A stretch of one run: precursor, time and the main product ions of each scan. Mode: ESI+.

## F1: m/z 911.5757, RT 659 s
911.568 100; 657.342 21; 621.271 17; 639.274 8; 631.249 6
589.244 6; 561.240 5; 623.247 5; 605.395 4; 909.563 4
638.275 4; 283.020 4; 749.527 4; 602.433 3; 750.520 3
622.269 3; 581.210 3; 909.643 3; 632.249 3; 659.357 3
635.335 3; 311.252 3; 579.267 3; 600.427 3; 513.320 2
495.289 2; 606.289 2; 772.571 2

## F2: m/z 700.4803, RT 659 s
700.475 100; 320.156 16; 339.289 15; 640.453 14; 529.328 14
528.333 14; 302.139 13; 561.526 11; 632.311 10; 594.332 10
274.143 10; 698.500 10; 289.191 9; 697.435 9; 629.297 9
376.203 8; 564.520 8; 284.123 8; 410.172 8; 416.201 8
265.245 7; 588.347 7; 595.331 7; 444.355 7; 228.145 6
256.132 6; 562.521 6; 645.444 6

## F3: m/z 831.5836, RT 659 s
184.075 100; 831.581 55; 553.278 28; 828.586 18; 646.573 15
554.280 13; 185.076 13; 552.275 12; 829.639 11; 555.303 8
770.549 8; 798.607 8; 146.983 7; 801.459 7; 829.559 7
222.039 7; 503.241 6; 125.001 6; 647.577 6; 215.170 6
551.263 6; 603.460 5; 413.260 5; 605.424 5; 828.466 5
104.107 4; 827.431 4

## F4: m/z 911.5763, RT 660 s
911.569 100; 657.345 20; 621.269 11; 658.349 5; 589.250 4
639.281 4; 749.514 3; 311.259 3; 495.298 3; 561.247 3
623.248 3; 312.258 2; 659.348 2; 909.541 1; 347.096 1
305.985 1; 750.519 1; 565.240 1; 622.267 1; 602.430 1
638.266 1; 605.407 1; 631.255 1; 283.023 1; 574.212 1
549.477 1; 401.292 1; 405.140 1

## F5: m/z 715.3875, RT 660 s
715.379 100; 289.190 25; 184.073 24; 441.125 23; 607.342 18
593.340 17; 631.309 16; 410.167 15; 645.320 15; 303.198 14
121.099 13; 594.323 13; 297.086 12; 399.159 12; 643.325 11
647.328 11; 646.324 11; 687.371 11; 424.186 10; 365.199 10
595.315 10; 547.471 10; 573.546 10; 577.519 9; 83.016 9
383.156 9; 713.440 8; 143.161 8

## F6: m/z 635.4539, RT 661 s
635.448 100; 633.469 57; 523.321 16; 376.274 9; 503.292 9
521.303 8; 411.196 8; 632.500 8; 255.235 7; 522.312 7
524.320 7; 409.181 6; 524.382 6; 393.196 5; 419.283 5
505.338 5; 355.062 5; 571.399 5; 631.546 5; 632.339 5
632.457 5; 257.168 5; 563.324 5

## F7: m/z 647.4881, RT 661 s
647.481 100; 645.484 22; 337.104 13; 221.088 10; 645.367 10
644.429 8; 96.099 8; 645.423 8; 139.073 8; 489.347 7
173.154 6; 562.417 6; 391.216 5; 391.255 5; 535.328 5

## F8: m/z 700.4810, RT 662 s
700.474 100; 320.150 29; 640.452 17; 302.137 12; 528.327 11
274.143 11; 256.134 10; 588.349 8; 416.202 6; 641.459 6
529.332 6; 165.055 5; 228.139 5; 589.349 4; 321.152 4
246.149 4; 292.155 4; 317.171 3; 229.119 3; 593.326 3
293.158 3; 284.130 3; 584.384 3; 247.149 2; 530.335 2
257.135 2; 445.251 2; 642.453 2

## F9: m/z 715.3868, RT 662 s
715.382 100; 607.347 37; 303.203 27; 643.324 20; 645.324 13
609.351 11; 399.151 11; 184.072 11; 608.350 10; 410.170 8
644.329 8; 391.282 7; 412.169 5; 401.151 5; 411.169 4
669.487 4; 304.206 4; 646.333 4; 713.438 4; 254.102 4
410.211 4; 577.510 3; 446.129 3; 281.219 3; 282.236 3
426.177 3; 289.191 3; 447.144 3

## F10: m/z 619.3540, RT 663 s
619.349 100; 617.119 18; 279.230 15; 328.130 10; 583.366 7
327.131 7; 363.106 6; 617.413 6; 255.106 5; 561.310 5
617.447 5; 280.239 4; 592.413 4; 617.787 4; 303.133 4
616.488 4; 616.448 4; 291.089 3

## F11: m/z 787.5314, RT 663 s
787.527 100; 184.073 42; 300.159 27; 346.164 23; 785.590 14
784.588 12; 282.150 12; 727.508 10; 607.494 10; 726.489 9
361.213 8; 614.367 8; 554.355 8; 728.526 7; 254.148 7
305.142 7; 328.154 7; 329.152 7; 311.258 7; 402.232 7
784.522 7; 318.171 6; 519.295 6; 271.192 6; 242.158 5
545.360 5; 375.176 5; 783.575 5

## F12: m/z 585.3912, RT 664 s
585.388 100; 519.364 15; 329.150 14; 583.490 13; 279.232 11
67.095 9; 582.375 9; 582.862 8; 287.218 8; 304.138 8
421.134 8; 113.023 8; 520.369 8; 583.381 8; 583.437 7
520.413 6; 331.145 6; 407.243 6; 537.254 5

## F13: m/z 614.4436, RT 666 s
614.439 100; 502.315 18; 390.187 12; 503.317 10; 391.188 4
372.179 3; 446.245 3; 219.132 3; 504.323 2; 316.114 2
143.145 2; 351.200 2; 253.093 2; 429.243 2; 207.210 2
558.373 2; 284.107 2; 241.095 2; 263.238 2; 217.137 2
327.134 2; 502.142 1; 587.620 1; 257.066 1; 559.507 1
119.110 1; 611.408 1; 297.247 1

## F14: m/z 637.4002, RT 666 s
637.394 100; 565.338 45; 566.337 22; 567.331 17; 609.393 16
530.369 16; 529.363 15; 259.182 14; 610.400 12; 634.445 12
413.188 11; 412.184 11; 237.198 10; 568.337 8; 635.438 7
248.179 7; 376.214 7; 277.198 7; 239.966 6; 283.269 6
611.396 6; 124.050 6; 331.227 6; 612.391 6; 633.470 6
227.243 5; 350.202 5; 179.101 4

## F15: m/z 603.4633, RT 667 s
603.456 100; 601.463 12; 601.378 10; 225.073 9; 408.276 9
537.249 8; 494.315 7; 255.093 7; 177.087 7; 560.340 7
171.061 7; 109.102 6; 189.054 6; 194.127 6; 156.077 5

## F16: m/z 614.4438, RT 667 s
614.440 100; 502.314 34; 503.320 13; 390.188 12; 504.320 4
391.192 4; 279.228 3; 327.138 3; 143.145 3; 372.173 3
208.217 2; 225.221 2; 111.115 2; 583.371 2; 558.377 2
316.110 2; 95.084 2

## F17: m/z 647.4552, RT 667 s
647.450 100; 535.327 19; 536.326 7; 251.098 5; 423.197 5
197.107 4; 253.089 4; 645.490 3; 323.124 3; 405.188 3
424.207 3; 281.250 2; 537.330 2; 517.308 2; 215.118 2
311.070 2; 609.938 2; 175.090 2; 282.242 1; 161.129 1
166.163 1; 199.107 1; 645.406 1; 534.383 1; 643.953 1
519.339 1; 171.068 1; 510.864 1

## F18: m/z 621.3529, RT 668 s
619.350 100; 621.347 60; 619.408 13; 279.228 12; 327.132 7
583.378 4; 584.366 4

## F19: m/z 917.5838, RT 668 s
917.578 100; 621.272 72; 639.278 38; 561.252 33; 622.271 30
623.255 28; 589.243 28; 914.591 21; 915.602 19; 624.252 18
640.278 12; 638.271 12; 899.555 12; 590.246 11; 588.235 11
579.261 10; 915.781 9; 900.570 9; 913.635 8; 789.999 8
533.249 7; 625.247 6; 553.271 6; 518.222 6; 305.982 6
915.487 6; 913.578 6; 562.252 6

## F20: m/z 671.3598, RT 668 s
671.356 100; 563.322 33; 599.301 30; 259.179 18; 410.170 18
601.296 18; 565.320 13; 600.301 10; 602.299 9; 564.325 8
399.152 7; 643.352 5; 260.182 5; 645.347 5; 669.458 5
327.129 5; 603.297 4; 411.176 4; 282.136 4; 566.321 4
607.374 3; 401.156 3; 446.144 3; 644.348 3; 221.153 2
329.136 2; 412.166 2; 246.160 2

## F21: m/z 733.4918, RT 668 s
733.485 100; 184.072 18; 673.466 16; 561.335 15; 562.347 12
730.524 10; 279.090 10; 621.372 8; 446.369 8; 109.100 7
731.569 7; 603.346 6; 731.453 6; 449.208 5; 207.101 5
201.132 5; 674.456 5; 337.092 5; 532.844 5; 236.152 5
235.102 4; 431.200 4; 251.085 4; 618.416 4; 146.121 4
447.344 4; 730.959 4; 305.176 4

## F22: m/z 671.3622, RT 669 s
671.356 100; 563.322 49; 259.179 36; 599.299 31; 410.171 27
601.296 26; 564.325 20; 565.320 15; 600.302 10; 412.169 7
643.349 6; 602.300 6; 260.182 6; 411.172 6; 399.153 5
282.136 4; 603.297 4; 246.158 4; 645.350 4; 446.149 4
283.143 4; 566.321 4; 327.133 3; 237.199 3; 448.143 3
669.452 3; 401.152 3; 110.036 2

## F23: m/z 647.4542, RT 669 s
647.449 100; 251.096 12; 535.326 11; 323.116 10; 281.246 9
536.328 8; 197.112 7; 215.118 7; 423.199 7; 253.093 6
161.133 6; 645.493 4; 405.189 4; 263.240 4; 537.349 4
252.100 3; 237.200 3; 131.060 3; 517.315 3; 111.080 3
216.119 3; 311.071 3; 217.119 2; 155.141 2; 199.113 2
149.143 2; 395.133 2; 406.187 2

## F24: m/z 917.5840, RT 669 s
917.577 100; 621.271 89; 639.281 34; 623.250 34; 622.273 33
589.244 26; 914.593 18; 640.284 15; 638.265 12; 915.594 10
588.239 9; 561.248 9; 899.567 8; 562.257 8; 624.249 8
552.265 8; 900.574 8; 915.775 8; 625.260 7; 625.216 7
519.240 7; 590.245 7; 325.108 7; 854.562 7; 579.254 6
617.214 6; 607.252 6; 553.265 6

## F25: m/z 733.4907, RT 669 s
733.484 100; 673.467 27; 184.071 22; 731.523 21; 561.339 14
449.206 14; 674.466 11; 337.089 10; 562.342 10; 621.366 9
603.347 8; 491.225 7; 261.072 7; 730.531 7; 675.473 6
279.086 6; 431.197 6; 444.325 6; 237.157 5; 622.355 5
518.363 5; 236.148 5; 259.165 5; 423.141 5; 629.485 4
563.341 4; 450.205 4; 363.199 4

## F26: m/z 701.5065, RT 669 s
701.503 100; 459.312 27; 640.448 13; 460.315 12; 320.150 12
589.378 11; 375.193 8; 376.173 8; 321.192 8; 698.454 7
699.461 7; 487.308 7; 528.316 6; 461.317 6; 698.536 6
274.141 6; 490.297 6; 488.303 6; 641.461 6; 590.380 6
339.290 6; 698.994 5; 670.425 5; 253.064 5; 561.522 5
566.301 5; 505.324 5; 229.124 4

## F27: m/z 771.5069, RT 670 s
771.500 100; 184.074 45; 495.293 27; 768.590 17; 517.281 11
769.587 11; 496.296 10; 185.079 9; 395.077 6; 518.279 5
311.261 5; 769.544 4; 195.004 4; 125.001 3; 338.122 3
769.482 3; 337.103 3; 474.310 3; 768.445 3; 312.262 3
97.121 3; 440.748 3; 545.330 3; 214.141 2; 318.148 2
519.299 2; 186.084 2; 168.083 2

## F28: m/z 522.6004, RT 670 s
522.598 100; 520.373 12; 519.365 9; 133.085 7; 232.108 5
520.580 5; 270.329 4; 298.346 4; 520.421 3

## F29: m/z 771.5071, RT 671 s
771.502 100; 495.295 29; 184.074 27; 517.278 17; 768.585 10
518.276 6; 311.257 4; 769.591 4; 496.296 4; 124.998 3
185.075 3; 497.295 3; 312.264 3; 473.316 2; 122.094 2
107.085 2; 260.200 2; 769.131 2; 127.040 2; 565.517 2
231.109 2; 519.290 2; 333.239 2; 119.086 2; 395.086 1
337.098 1; 445.128 1; 150.077 1

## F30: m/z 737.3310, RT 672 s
737.325 100; 735.328 69; 629.291 37; 627.293 35; 735.499 24
734.492 21; 733.493 20; 630.291 19; 628.299 19; 444.126 16
734.591 15; 289.188 15; 671.340 12; 562.344 12; 663.279 12
433.117 11; 631.289 10; 665.270 8; 707.338 8; 674.466 8
435.109 7; 236.151 7; 446.133 7; 446.341 7; 673.346 7
599.525 6; 735.572 6; 184.070 6

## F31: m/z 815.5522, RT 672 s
815.552 100; 537.251 68; 538.253 67; 539.263 60; 540.271 16
813.566 16; 146.980 7; 633.523 7; 757.510 6; 634.528 5
759.507 5; 611.538 5; 812.496 5; 585.709 4; 812.555 4
237.128 4; 324.179 4; 632.559 4; 812.635 4; 210.003 4
632.501 4; 747.501 4; 497.304 4; 647.369 4; 364.171 4
519.271 4; 540.181 4; 534.210 3

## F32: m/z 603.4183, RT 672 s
603.418 100; 325.114 85; 326.122 41; 252.088 26; 266.104 16
601.468 16; 271.212 13; 600.383 11; 483.341 9; 267.102 9
337.174 8; 531.414 7; 337.230 7; 601.399 7; 537.253 7
463.297 6

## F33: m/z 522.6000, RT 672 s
522.598 100; 519.367 32; 520.370 32; 298.342 13; 151.151 7
209.142 7; 299.348 6; 270.315 6; 519.466 6; 520.448 5
408.238 5; 271.317 5; 481.805 5; 503.826 4

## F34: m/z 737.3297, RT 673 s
735.327 100; 737.325 78; 627.300 76; 629.294 59; 289.188 34
734.493 30; 446.129 26; 446.349 25; 734.590 24; 735.606 23
630.291 21; 735.501 18; 733.483 16; 236.150 16; 433.118 16
628.293 15; 444.132 15; 631.287 14; 184.071 14; 663.275 13
673.480 12; 267.204 10; 435.109 10; 562.339 10; 621.363 9
674.475 9; 671.344 9; 665.277 8

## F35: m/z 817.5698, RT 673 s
817.564 100; 815.549 74; 537.249 73; 539.263 62; 538.259 52
540.272 21; 184.070 17; 146.983 9; 758.515 9; 748.495 9
757.527 9; 494.183 7; 539.361 7; 540.343 6; 815.239 6
538.322 6; 537.962 5; 634.514 5; 323.119 5; 164.156 5
343.232 5; 124.942 4; 420.202 4; 537.620 4; 538.626 4
587.346 4; 536.244 4; 297.247 4

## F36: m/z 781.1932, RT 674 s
781.188 100; 184.073 8; 371.098 6; 356.069 6; 357.067 4
223.062 4; 374.105 4; 361.026 4; 300.064 3; 355.068 3
373.101 3; 372.102 3; 285.010 3; 299.064 3; 225.062 2
281.051 2; 301.063 2; 225.044 2; 283.051 2; 447.113 2
297.082 2; 446.121 2; 778.649 2; 779.524 2; 343.018 2
337.103 2; 360.030 2; 359.028 2

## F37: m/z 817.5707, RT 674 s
817.561 100; 539.265 60; 537.248 58; 815.546 44; 538.254 29
540.272 26; 184.071 15; 814.565 10; 146.984 8; 757.525 6
495.298 5; 633.512 5; 760.510 5; 747.492 4; 111.116 4
306.118 4; 541.266 4; 466.231 4; 814.673 4; 791.569 4
297.246 4; 633.587 4; 754.585 3; 537.424 3; 536.244 3
451.210 3; 539.192 3; 816.007 3

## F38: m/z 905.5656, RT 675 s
905.557 100; 902.596 67; 903.604 41; 303.122 27; 349.132 24
388.184 20; 842.575 16; 331.117 15; 782.571 13; 845.533 12
367.130 11; 846.533 10; 417.230 10; 407.202 10; 369.157 9
843.577 9; 845.604 9; 420.245 8; 690.466 8; 391.264 8
529.315 8; 230.085 8; 488.184 8; 694.490 8; 423.185 7
285.117 7; 733.415 7; 785.519 7

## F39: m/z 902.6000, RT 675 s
902.598 100; 899.594 48; 349.127 30; 900.591 27; 406.187 26
842.576 17; 303.119 14; 321.135 14; 342.173 12; 285.122 11
841.565 10; 367.140 10; 331.123 10; 733.412 9; 900.477 9
845.535 8; 388.177 8; 621.272 8; 846.529 8; 730.420 7
350.133 7; 368.143 7; 370.157 7; 313.175 6; 378.211 6
404.179 6; 296.156 6; 671.409 6

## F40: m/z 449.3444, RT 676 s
449.342 100; 187.076 22; 149.021 22; 133.026 16; 227.106 15
221.102 14; 185.095 13; 253.122 12; 211.117 12; 197.097 11
225.089 11; 150.024 10; 431.329 10; 103.899 9; 188.080 9
198.070 9; 174.071 8; 208.128 8; 151.149 8; 307.191 8
141.161 8; 236.115 7; 267.144 7; 179.107 7; 224.086 7
353.249 7; 179.079 6; 361.031 6

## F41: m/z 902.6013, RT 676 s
902.592 100; 900.581 53; 349.126 35; 406.184 29; 331.121 28
845.537 19; 846.545 14; 843.572 13; 842.573 12; 367.137 11
377.182 11; 405.190 11; 899.589 11; 787.463 11; 285.112 10
840.572 10; 388.170 10; 841.564 9; 342.165 9; 669.550 9
224.091 8; 229.126 8; 407.210 8; 733.487 8; 303.122 8
730.457 8; 304.125 7; 847.548 7

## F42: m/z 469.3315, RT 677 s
469.329 100; 467.371 5; 238.087 5; 467.215 3; 467.112 3

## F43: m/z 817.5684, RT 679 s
817.562 100; 539.265 78; 538.259 42; 540.268 28; 815.546 16
537.251 14; 323.114 10; 184.074 9; 541.274 9; 305.103 7
759.507 5; 814.553 5; 287.092 4; 283.116 3; 756.539 3
647.375 3

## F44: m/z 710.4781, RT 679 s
387.119 100; 355.093 59; 309.088 39; 708.574 24; 388.126 22
310.089 18; 311.097 16; 710.476 16; 356.102 15; 337.080 12
327.097 10; 357.097 9; 446.343 8; 237.152 8; 312.106 7
707.507 6; 708.488 5; 184.074 5; 440.297 5; 428.334 5
297.095 5; 666.415 5; 281.094 5; 328.097 5; 389.120 5
707.444 5; 97.100 5; 707.566 5

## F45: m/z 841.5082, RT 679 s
773.515 100; 774.522 37; 495.289 20; 837.601 15; 795.502 14
184.073 10; 520.294 9; 839.545 9; 323.152 9; 149.053 8
417.234 8; 185.076 7; 260.104 7; 775.527 7; 492.205 7
519.308 7; 784.581 6; 501.315 6; 838.583 6; 731.509 6
672.439 5; 776.515 5; 433.233 5; 771.511 5; 350.126 5
490.332 5; 566.255 5

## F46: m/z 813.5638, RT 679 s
539.265 100; 538.259 65; 813.559 39; 540.267 30; 537.248 21
756.535 14; 589.479 8; 754.538 7; 521.244 6; 755.529 6
731.554 6; 184.075 6; 451.219 6; 311.255 6; 759.500 6
249.113 5; 335.255 5; 323.117 5; 361.142 5; 753.546 5
757.534 5; 305.100 5; 363.160 5; 810.541 5; 277.105 4
463.301 4; 644.427 4; 704.434 4

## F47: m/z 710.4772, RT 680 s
387.119 100; 355.093 50; 708.576 41; 309.087 39; 236.145 26
446.347 21; 356.095 21; 337.081 19; 388.124 19; 707.504 15
281.094 12; 665.404 11; 327.095 10; 174.052 9; 434.184 9
261.122 8; 142.128 8; 312.108 8; 130.164 8; 481.368 8
184.087 8; 695.193 8; 447.353 7; 661.472 6; 707.363 6
706.525 6; 424.260 6; 428.326 5

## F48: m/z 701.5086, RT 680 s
701.509 100; 698.484 27; 459.320 24; 698.982 20; 375.185 15
699.492 14; 699.982 12; 339.294 9; 487.307 8; 376.208 8
313.179 8; 460.307 8; 533.333 8; 699.564 8; 376.171 7
301.131 6; 181.112 6; 589.378 6; 697.980 6; 505.331 6
280.158 5; 340.297 5; 697.584 4; 377.203 4; 519.339 4
433.260 4; 471.365 4; 488.288 4

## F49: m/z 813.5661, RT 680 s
539.265 100; 538.258 51; 813.559 33; 540.264 23; 537.250 20
362.160 12; 293.176 11; 323.110 11; 259.095 10; 277.105 9
305.105 9; 759.495 8; 316.155 8; 290.180 8; 756.539 8
249.111 7; 612.548 7; 754.537 7; 541.263 6; 146.983 6
704.431 5; 641.387 5; 311.259 5; 811.583 5; 611.556 4
753.540 4; 305.147 4; 536.244 4

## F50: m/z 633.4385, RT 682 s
633.435 100; 521.312 24; 523.317 17; 522.315 12; 409.186 12
631.481 11; 631.436 10; 631.581 9; 630.513 8; 255.078 8
479.684 8; 147.115 8; 473.761 8; 311.308 7; 630.451 7
293.247 5; 469.333 5

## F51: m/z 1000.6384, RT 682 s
1000.631 100; 444.203 14; 940.617 11; 941.636 10; 358.205 9
398.202 8; 445.201 8; 365.167 8; 885.546 7; 426.185 7
462.216 7; 701.493 7; 399.193 7; 518.271 7; 416.213 6
122.100 6; 835.534 6; 521.254 5; 405.198 5; 281.126 5
340.193 4; 408.182 4; 370.201 4; 363.156 4; 718.226 4
889.505 4; 528.318 4; 997.568 4

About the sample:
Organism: Cyanobacteria
MS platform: maXis
Study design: A crude extract library of field-collected marine cyanobacteria from Panama and the Red Sea, profiled by LC-MS/MS for natural product discovery. Each run is a different field collection, with no designed comparison between groups.
Preparation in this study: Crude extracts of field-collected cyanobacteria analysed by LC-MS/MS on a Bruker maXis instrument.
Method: maXis LC-MS/MS
Material: field-collected marine cyanobacteria crude extract
Title: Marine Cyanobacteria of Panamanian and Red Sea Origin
